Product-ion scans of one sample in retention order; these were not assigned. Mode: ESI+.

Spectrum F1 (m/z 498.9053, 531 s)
Big peaks (30-100%):
119.085; 122.093; 158.968; 164.102; 199.055; 203.102; 217.083; 226.953; 361.260; 401.219; 425.088; 455.329; 491.384; 496.320; 496.356
Mid-size peaks (5-30%):
291.195; 295.083; 364.141; 407.205; 437.246; 441.217; 497.327

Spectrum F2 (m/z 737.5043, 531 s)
Big peaks (30-100%):
737.504
Mid-size peaks (5-30%):
116.081; 150.983; 158.966; 226.958; 238.046; 241.145; 252.875; 265.959; 319.134; 385.173; 402.739; 409.260; 445.950; 490.066; 562.053; 670.430; 706.174; 729.997; 735.493; 735.548; 735.973

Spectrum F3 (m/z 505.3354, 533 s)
Big peaks (30-100%):
505.332
Mid-size peaks (5-30%):
129.990; 133.065; 184.889; 198.105; 198.130; 214.117; 237.006; 254.155; 265.138; 301.128; 301.162; 329.182; 329.243; 371.174; 397.107; 409.698; 443.805; 448.277; 460.273; 460.358; 503.319

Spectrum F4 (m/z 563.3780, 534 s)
Big peaks (30-100%):
561.353; 563.375
Mid-size peaks (5-30%):
107.968; 132.964; 158.960; 181.951; 184.892; 226.954; 272.894; 282.268; 325.222; 331.167; 357.141; 388.225; 403.262; 434.487; 505.098; 529.312; 554.350; 560.362; 561.270; 561.402

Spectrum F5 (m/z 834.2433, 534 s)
Big peaks (30-100%):
147.064; 149.044; 158.965; 221.084; 225.045; 226.955; 239.100; 265.015; 266.999; 281.049; 282.047; 285.009; 299.062; 341.017; 355.072; 356.073; 357.066; 359.022; 361.031; 415.036
Mid-size peaks (5-30%):
551.379; 679.445

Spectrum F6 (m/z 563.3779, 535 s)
Big peaks (30-100%):
563.379
Mid-size peaks (5-30%):
90.978; 140.046; 158.965; 177.970; 184.886; 196.135; 208.102; 208.970; 226.950; 298.354; 310.315; 329.243; 361.241; 379.336; 380.306; 383.394; 490.397; 536.318; 559.390; 561.364; 561.395

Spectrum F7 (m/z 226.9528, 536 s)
Big peaks (30-100%):
116.975; 124.022; 128.060; 158.953; 167.073; 168.073; 169.070; 171.104; 172.105; 180.076; 183.091; 184.106; 184.127; 185.111; 197.115; 197.139; 209.108; 213.157
Mid-size peaks (5-30%):
107.060; 154.053; 200.116; 214.126

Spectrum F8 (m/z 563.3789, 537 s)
Big peaks (30-100%):
561.399; 563.377
Mid-size peaks (5-30%):
133.983; 158.964; 159.025; 192.078; 226.988; 287.107; 295.097; 323.015; 330.324; 359.364; 360.255; 433.244; 495.138; 508.616; 557.298; 560.526; 560.926; 561.320; 561.454; 561.553

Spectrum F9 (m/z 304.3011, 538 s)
Big peaks (30-100%):
91.055; 92.059; 212.237; 213.248; 304.304
Mid-size peaks (5-30%):
77.976; 91.071; 93.061; 106.058; 109.102; 135.846; 141.104; 149.093; 158.097; 163.135; 174.131; 194.194; 198.135; 212.086; 246.110; 260.136; 275.145

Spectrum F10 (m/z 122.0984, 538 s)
Big peaks (30-100%):
92.054; 106.067; 107.074
Mid-size peaks (5-30%):
98.918; 105.970; 108.074; 122.096

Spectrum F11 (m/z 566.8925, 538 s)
Big peaks (30-100%):
90.974; 131.096; 158.962; 159.023; 163.112; 184.893; 197.109; 226.953; 281.299; 542.035; 563.371; 564.375
Mid-size peaks (5-30%):
150.082; 159.960; 227.186; 294.944; 424.354; 474.888; 516.415; 526.057; 564.434; 565.384

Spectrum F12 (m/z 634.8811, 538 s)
Big peaks (30-100%):
158.968; 226.953
Mid-size peaks (5-30%):
117.096; 123.956; 255.944; 269.133; 287.138; 295.970; 296.209; 323.054; 324.153; 324.974; 391.204; 429.165; 500.105; 536.337; 569.357; 581.373; 611.394; 632.418; 632.918; 633.364

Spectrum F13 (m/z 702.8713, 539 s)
Big peaks (30-100%):
158.964; 226.953; 362.926
Mid-size peaks (5-30%):
129.989; 233.183; 237.221; 262.917; 299.913; 359.881; 409.981; 489.824; 590.880; 603.423; 649.895; 671.972; 696.461; 699.445; 699.510; 699.983; 700.446; 700.973; 701.127

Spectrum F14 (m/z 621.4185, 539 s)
Big peaks (30-100%):
621.420
Mid-size peaks (5-30%):
127.039; 140.959; 153.993; 216.910; 226.961; 252.881; 265.958; 280.986; 281.934; 290.160; 307.167; 311.290; 313.182; 314.183; 340.383; 490.357; 576.369; 586.794; 618.041; 619.405; 619.457

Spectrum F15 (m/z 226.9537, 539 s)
Big peaks (30-100%):
111.095; 118.065; 118.970; 123.040; 126.968; 129.071; 155.070; 156.081; 169.083; 171.102; 180.072; 182.084; 183.092; 184.098; 197.111; 199.131; 209.080; 210.111
Mid-size peaks (5-30%):
57.900; 130.948; 185.098; 209.104

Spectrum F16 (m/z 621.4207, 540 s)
Big peaks (30-100%):
621.421
Mid-size peaks (5-30%):
90.980; 115.078; 136.013; 214.073; 226.955; 240.855; 245.196; 248.940; 250.163; 311.297; 312.285; 313.182; 340.358; 431.278; 440.444; 447.296; 530.572; 556.363; 577.297; 577.459; 618.763

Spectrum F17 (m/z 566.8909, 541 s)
Big peaks (30-100%):
158.964; 226.952; 563.377
Mid-size peaks (5-30%):
127.136; 184.889; 190.155; 212.925; 227.126; 227.201; 235.990; 281.096; 291.882; 296.055; 333.955; 366.900; 390.256; 392.193; 441.259; 545.363; 546.511; 565.323; 565.366

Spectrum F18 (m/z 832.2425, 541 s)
Big peaks (30-100%):
147.065; 149.049; 207.033; 221.086; 222.099; 226.951; 239.095; 281.051; 282.050; 286.014; 299.060; 341.018; 342.011; 355.070; 356.071; 357.070; 359.024; 360.028; 415.036
Mid-size peaks (5-30%):
343.021; 402.985; 429.092

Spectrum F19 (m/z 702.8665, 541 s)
Big peaks (30-100%):
158.965; 226.952
Mid-size peaks (5-30%):
96.022; 100.963; 117.087; 159.976; 164.105; 178.010; 193.031; 221.143; 255.948; 289.083; 291.893; 296.981; 320.840; 371.247; 389.207; 436.889; 567.360; 698.967; 699.471; 699.986

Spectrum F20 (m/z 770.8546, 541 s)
Big peaks (30-100%):
158.962; 226.953
Mid-size peaks (5-30%):
70.994; 156.165; 162.932; 227.949; 236.976; 250.179; 274.953; 279.190; 294.981; 341.114; 362.934; 367.770; 372.910; 373.229; 391.905; 392.138; 552.698; 662.390; 768.291; 768.500

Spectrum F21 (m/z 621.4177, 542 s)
Big peaks (30-100%):
619.399; 621.416
Mid-size peaks (5-30%):
145.091; 158.957; 182.099; 199.100; 200.964; 216.925; 226.951; 255.152; 311.297; 340.350; 348.168; 372.337; 413.231; 421.869; 428.213; 577.871; 618.562; 618.615; 619.769; 619.903

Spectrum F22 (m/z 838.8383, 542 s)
Big peaks (30-100%):
226.951; 362.925; 837.214
Mid-size peaks (5-30%):
99.080; 111.118; 146.953; 158.964; 166.906; 265.946; 272.158; 294.945; 301.058; 356.065; 430.919; 437.767; 456.836; 525.414; 545.874; 549.362; 554.370; 620.408; 804.290

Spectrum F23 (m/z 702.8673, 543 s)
Big peaks (30-100%):
158.965; 226.952
Mid-size peaks (5-30%):
162.054; 201.969; 208.890; 227.961; 228.956; 247.091; 254.923; 265.956; 293.878; 294.923; 346.258; 367.193; 381.763; 432.921; 438.796; 456.791; 496.325; 510.314; 673.097; 699.463

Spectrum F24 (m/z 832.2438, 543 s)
Big peaks (30-100%):
147.071; 149.045; 157.066; 183.946; 216.923; 221.086; 225.045; 226.953; 239.094; 267.004; 281.050; 282.051; 299.066; 324.983; 341.018; 355.067; 359.030; 360.030; 361.018; 401.988; 430.090; 670.358

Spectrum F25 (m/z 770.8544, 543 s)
Big peaks (30-100%):
158.966; 226.951; 227.954
Mid-size peaks (5-30%):
90.977; 108.080; 112.961; 120.993; 131.084; 197.973; 237.150; 251.115; 320.220; 328.944; 362.930; 378.112; 464.244; 506.763; 517.342; 565.096; 567.326; 699.973; 728.680

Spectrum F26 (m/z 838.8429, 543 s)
Big peaks (30-100%):
226.950; 362.927
Mid-size peaks (5-30%):
97.029; 147.073; 158.964; 175.038; 216.910; 220.235; 282.058; 287.009; 294.946; 301.066; 407.245; 430.915; 439.296; 609.771; 632.422; 679.484; 701.918; 705.053; 750.465; 837.196

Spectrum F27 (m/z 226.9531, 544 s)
Big peaks (30-100%):
48.074; 100.955; 116.971; 117.959; 118.962; 126.974; 143.070; 166.043; 170.091; 171.104; 182.080; 184.097; 184.114; 185.103; 186.114; 194.083; 197.107; 199.125; 200.138; 209.106; 210.126; 210.148

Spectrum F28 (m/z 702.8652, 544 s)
Big peaks (30-100%):
158.965; 226.951
Mid-size peaks (5-30%):
77.964; 90.975; 108.088; 228.959; 272.901; 291.973; 298.901; 317.951; 321.881; 362.931; 382.163; 387.728; 531.342; 585.555; 654.962; 690.454; 698.978; 699.578; 700.473; 700.969

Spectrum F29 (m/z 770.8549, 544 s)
Big peaks (30-100%):
158.965; 226.953
Mid-size peaks (5-30%):
73.907; 108.085; 137.897; 158.937; 197.973; 259.161; 270.977; 294.953; 298.794; 304.904; 311.936; 316.215; 362.923; 446.900; 505.000; 612.408; 668.103; 674.115; 744.485; 768.267

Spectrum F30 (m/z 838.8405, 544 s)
Big peaks (30-100%):
158.964; 226.953; 294.945; 362.931
Mid-size peaks (5-30%):
117.091; 209.031; 221.096; 227.960; 240.091; 265.955; 284.060; 319.355; 327.973; 356.071; 356.393; 359.048; 361.022; 361.067; 419.025; 526.879; 836.042; 837.193

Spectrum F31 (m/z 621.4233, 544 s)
Big peaks (30-100%):
621.417
Mid-size peaks (5-30%):
68.885; 120.932; 158.964; 197.981; 216.913; 217.083; 227.936; 270.837; 311.295; 418.389; 427.521; 442.204; 469.284; 562.591; 570.055; 574.340; 590.706; 617.451; 619.307; 619.394; 619.748

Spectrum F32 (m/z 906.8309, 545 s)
Big peaks (30-100%):
158.970; 226.953; 294.942; 362.924; 430.920
Mid-size peaks (5-30%):
174.938; 186.131; 216.921; 238.919; 251.178; 265.962; 336.929; 353.674; 359.066; 411.655; 415.098; 501.945; 513.339; 527.432; 575.342; 610.110; 894.972

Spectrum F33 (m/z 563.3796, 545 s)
Big peaks (30-100%):
158.964; 226.948; 561.362; 563.381
Mid-size peaks (5-30%):
156.947; 175.093; 184.887; 303.873; 304.133; 308.872; 311.311; 331.193; 345.344; 348.372; 370.274; 372.237; 377.234; 442.787; 470.388; 485.254; 518.308; 561.400

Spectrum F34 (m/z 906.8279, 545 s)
Big peaks (30-100%):
158.964; 164.016; 226.954; 294.938; 430.910
Mid-size peaks (5-30%):
199.098; 213.105; 248.172; 264.925; 295.771; 301.214; 313.658; 362.932; 498.889; 583.751; 721.013; 749.801; 845.837; 867.776; 885.928; 902.634; 903.203

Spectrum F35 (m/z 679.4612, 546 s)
Big peaks (30-100%):
383.144; 495.262; 551.324; 552.310; 679.466
Mid-size peaks (5-30%):
117.091; 135.006; 158.964; 242.123; 311.308; 323.244; 352.881; 354.195; 362.055; 395.922; 439.230; 494.305; 531.361; 549.157; 661.525; 667.368; 677.142

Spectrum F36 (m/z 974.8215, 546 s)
Big peaks (30-100%):
159.971; 226.951
Mid-size peaks (5-30%):
58.937; 115.082; 173.113; 224.949; 265.963; 270.974; 280.892; 287.151; 322.160; 326.785; 328.929; 362.919; 363.929; 373.094; 401.945; 430.902; 628.610; 651.413; 839.043; 905.118

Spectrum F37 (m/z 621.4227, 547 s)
Big peaks (30-100%):
621.417
Mid-size peaks (5-30%):
58.027; 129.988; 134.107; 148.979; 150.138; 159.865; 197.982; 214.146; 238.910; 245.885; 255.168; 256.913; 265.969; 282.038; 311.288; 361.109; 416.068; 441.297; 452.878; 586.322; 595.869

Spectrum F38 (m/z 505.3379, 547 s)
Big peaks (30-100%):
505.335
Mid-size peaks (5-30%):
122.102; 142.947; 158.961; 184.119; 184.890; 185.889; 215.091; 252.868; 264.112; 290.266; 302.162; 304.877; 322.789; 362.806; 371.362; 380.877; 418.227; 469.405; 489.344; 503.338; 503.825

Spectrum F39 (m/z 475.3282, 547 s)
Big peaks (30-100%):
279.210; 473.349; 475.329
Mid-size peaks (5-30%):
135.005; 148.960; 201.088; 206.157; 207.096; 227.937; 238.904; 244.066; 244.906; 245.009; 307.077; 349.205; 414.256; 426.329; 433.203; 450.222; 453.204; 457.221; 473.385

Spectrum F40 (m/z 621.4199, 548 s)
Big peaks (30-100%):
129.991; 311.289; 621.412
Mid-size peaks (5-30%):
121.066; 158.970; 174.126; 188.140; 259.116; 314.851; 331.881; 340.361; 345.914; 534.338; 543.115; 573.506; 576.871; 580.400; 583.391; 594.704; 596.365; 601.479; 619.413

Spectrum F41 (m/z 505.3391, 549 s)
Big peaks (30-100%):
69.985; 135.077; 171.090; 221.060; 236.003; 241.223; 249.063; 252.868; 272.970; 282.275; 285.165; 300.948; 301.021; 314.805; 331.211; 354.922; 418.186; 425.121; 453.289; 486.285; 503.329; 503.436

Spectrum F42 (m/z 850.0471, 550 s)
Big peaks (30-100%):
160.001; 236.930; 238.904; 306.920; 431.270; 456.856; 516.759; 675.543; 701.718; 808.008
Mid-size peaks (5-30%):
107.964; 158.965; 239.104; 266.898; 291.889; 310.855; 347.210; 354.911; 418.874; 508.782; 649.611; 809.996

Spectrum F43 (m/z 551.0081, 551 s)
Big peaks (30-100%):
66.927; 108.090; 115.965; 117.959; 119.959; 167.934; 277.921; 310.873; 384.248; 404.715; 451.993; 512.159
Mid-size peaks (5-30%):
78.080; 129.984; 168.936; 232.921; 302.802; 307.834; 337.953; 380.236; 453.950; 549.507

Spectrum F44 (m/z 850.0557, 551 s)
Big peaks (30-100%):
807.994
Mid-size peaks (5-30%):
117.091; 157.126; 175.995; 187.107; 221.113; 226.951; 236.957; 299.917; 309.138; 339.943; 362.927; 379.786; 460.000; 465.326; 533.814; 547.805; 568.807; 602.739; 610.435; 667.718; 675.985

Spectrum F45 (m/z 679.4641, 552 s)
Big peaks (30-100%):
199.114; 200.961; 238.910; 256.167; 260.923; 265.962; 312.313; 322.789; 363.780; 403.043; 412.790; 418.699; 422.196; 433.207; 438.746; 439.222; 508.710; 551.335; 607.384; 608.371; 675.475; 677.449

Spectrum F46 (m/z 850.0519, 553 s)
Big peaks (30-100%):
129.990; 319.935; 512.325; 560.879; 575.571; 583.948; 657.711; 807.994; 809.002
Mid-size peaks (5-30%):
248.909; 259.946; 301.148; 301.933; 303.131; 306.896; 317.952; 598.149; 624.713; 675.950; 675.969; 695.961; 810.003

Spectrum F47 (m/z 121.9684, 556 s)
Big peaks (30-100%):
106.069; 107.074

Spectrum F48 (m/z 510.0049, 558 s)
Big peaks (30-100%):
122.850; 128.967; 132.034; 158.925; 160.989; 178.108; 198.946; 207.024; 208.930; 214.915; 226.913; 232.931; 249.034; 252.900; 297.361; 351.891; 398.719; 418.784; 426.287; 428.967; 507.302; 507.337

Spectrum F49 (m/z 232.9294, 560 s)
Big peaks (30-100%):
158.925; 179.943; 224.941
Mid-size peaks (5-30%):
88.072; 92.060; 94.950; 96.931; 111.914; 112.921; 125.987; 127.882; 130.934; 132.909; 132.932; 140.917; 141.963; 147.088; 151.012; 176.930; 186.924; 202.884; 203.858

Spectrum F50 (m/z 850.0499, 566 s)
Big peaks (30-100%):
808.009
Mid-size peaks (5-30%):
101.950; 175.987; 215.915; 232.120; 248.919; 250.916; 260.043; 267.012; 299.942; 308.683; 347.830; 435.098; 563.963; 583.990; 637.161; 686.767; 687.790; 719.469; 808.104; 809.000; 810.001

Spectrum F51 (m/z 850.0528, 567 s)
Big peaks (30-100%):
115.959; 134.991; 149.186; 192.810; 245.935; 424.047; 432.991; 472.943; 515.972; 525.970; 603.711; 639.600; 675.947; 682.590; 708.795; 744.013; 807.999; 809.992
Mid-size peaks (5-30%):
501.023; 563.952; 656.997; 675.989

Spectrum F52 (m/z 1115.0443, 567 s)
Big peaks (30-100%):
194.036; 196.035
Mid-size peaks (5-30%):
63.888; 146.975; 149.009; 160.989; 192.022; 193.778; 193.986; 197.044; 248.902; 352.182; 608.130; 702.688; 789.983; 792.715; 831.599; 887.047; 911.896; 921.986; 925.481; 1057.644

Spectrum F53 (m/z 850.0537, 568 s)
Big peaks (30-100%):
808.003
Mid-size peaks (5-30%):
194.008; 202.105; 216.951; 250.925; 257.948; 391.920; 411.933; 422.765; 432.200; 451.945; 526.746; 543.952; 549.964; 555.011; 585.724; 671.951; 694.001; 793.063; 808.998; 810.023; 812.120

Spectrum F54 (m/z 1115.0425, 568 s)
Big peaks (30-100%):
194.035; 196.030
Mid-size peaks (5-30%):
115.897; 132.991; 133.987; 135.927; 138.019; 150.826; 163.135; 185.138; 192.021; 193.963; 195.956; 204.027; 211.993; 302.795; 607.654; 706.676; 769.962; 885.885; 921.988; 922.049

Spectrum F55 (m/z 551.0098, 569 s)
Big peaks (30-100%):
56.041; 115.960; 117.960; 128.888; 133.970; 135.983; 166.943; 245.941; 254.974; 261.985; 332.901; 343.356; 347.273; 381.934; 395.922; 424.990; 437.770; 446.740; 453.543; 454.944; 460.141; 504.248

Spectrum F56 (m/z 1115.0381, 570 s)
Big peaks (30-100%):
194.036; 196.033
Mid-size peaks (5-30%):
154.107; 176.023; 178.024; 192.012; 192.034; 193.019; 194.066; 195.041; 247.260; 248.915; 327.937; 590.947; 593.349; 614.300; 682.127; 776.741; 891.896; 922.056; 945.244; 1052.910

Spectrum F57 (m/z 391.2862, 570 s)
Big peaks (30-100%):
149.024; 165.039; 165.070; 177.859; 185.014; 283.808; 364.748
Mid-size peaks (5-30%):
86.100; 110.977; 142.953; 150.030; 151.027; 189.028; 214.076; 251.086; 265.868; 292.810; 309.151; 329.200; 357.092; 363.719; 374.775

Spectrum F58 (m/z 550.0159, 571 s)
Big peaks (30-100%):
115.961; 117.959; 166.035; 412.770
Mid-size peaks (5-30%):
87.013; 97.952; 133.966; 138.944; 166.939; 175.995; 217.188; 238.956; 273.150; 342.232; 342.925; 382.786; 385.837; 391.932; 394.481; 426.496; 433.969; 545.980

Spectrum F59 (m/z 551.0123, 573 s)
Big peaks (30-100%):
115.961; 117.959; 127.985; 133.987; 223.011; 320.918; 321.949; 386.999; 405.728; 448.791; 460.691; 462.971; 464.283
Mid-size peaks (5-30%):
95.013; 97.990; 175.992; 245.931; 247.908; 268.001; 270.964; 341.228; 532.233

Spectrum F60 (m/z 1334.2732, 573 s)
Big peaks (30-100%):
413.265; 414.264
Mid-size peaks (5-30%):
189.020; 251.894; 266.888; 354.176; 388.108; 409.275; 411.311; 419.395; 446.727; 555.921; 633.343; 658.252; 693.522; 709.616; 760.580; 773.185; 922.011; 945.979; 1056.615; 1252.015

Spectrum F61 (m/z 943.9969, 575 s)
Big peaks (30-100%):
139.110; 377.462; 388.814; 476.346; 550.720; 579.838; 618.664; 699.662; 702.102; 721.894; 724.335; 819.749; 847.811; 853.552; 906.644; 921.997; 923.012
Mid-size peaks (5-30%):
488.688; 776.953; 791.695; 814.680; 842.620

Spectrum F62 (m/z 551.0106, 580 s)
Big peaks (30-100%):
95.006; 115.960; 117.964; 131.109; 170.024; 184.951; 229.978; 385.465; 396.381; 416.807; 420.276; 442.970
Mid-size peaks (5-30%):
54.959; 89.960; 90.016; 119.956; 150.826; 299.944; 415.824; 422.351; 440.310; 455.002

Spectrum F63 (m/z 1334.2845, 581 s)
Big peaks (30-100%):
413.264
Mid-size peaks (5-30%):
126.119; 251.272; 301.132; 302.144; 306.268; 339.245; 364.988; 405.143; 414.269; 415.268; 447.304; 680.662; 766.701; 783.590; 921.971; 923.005; 944.687; 952.988; 994.484; 1016.250; 1057.397

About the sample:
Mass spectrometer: maXis
This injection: extract: methanol; dose: 10 µM; run type: standard
Dataset: NIH Pharmacologically Active Library
